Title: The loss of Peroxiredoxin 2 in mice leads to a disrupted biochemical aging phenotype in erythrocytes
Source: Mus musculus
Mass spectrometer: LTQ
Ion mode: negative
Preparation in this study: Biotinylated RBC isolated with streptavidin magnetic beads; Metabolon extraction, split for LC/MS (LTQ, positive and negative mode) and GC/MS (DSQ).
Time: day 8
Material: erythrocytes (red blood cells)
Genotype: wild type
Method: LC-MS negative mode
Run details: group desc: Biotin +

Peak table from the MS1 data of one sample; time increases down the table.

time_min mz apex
2.02 443.1 5.5e3
2.03 266.7 1.6e3
2.05 372.6 1.4e3
2.05 427.2 2.3e3
2.06 329.1 1.5e3
2.08 228.9 5.1e3
2.08 758.2 2.0e3
2.08 216.3 1.4e3
2.10 327.0 1.3e3
2.11 250.8 2.3e3
2.11 222.9 1.6e3
2.12 222.0 1.9e3
2.12 300.4 1.5e3
2.13 670.2 3.5e3
2.14 647.8 3.5e3
2.14 291.1 2.5e3
2.14 835.7 2.5e3
2.14 939.2 9.5e3
2.14 292.0 5.1e3
2.14 270.1 3.2e3
2.14 329.9 2.5e3
2.14 244.2 2.1e3
2.14 478.4 1.9e3
2.14 306.1 1.5e3
2.14 898.3 1.3e3
2.15 439.3 1.0e4
2.15 339.3 6.2e3
2.15 269.3 6.0e3
2.15 461.6 3.2e3
2.15 267.9 2.8e3
2.15 264.2 2.0e3
2.15 276.1 1.8e3
2.15 342.3 1.4e3
2.16 206.3 6.1e3
2.16 252.4 3.7e3
2.16 455.2 1.7e3
2.16 273.2 1.4e3
2.16 308.1 1.3e3
2.17 438.3 2.6e3
2.17 144.3 3.1e3
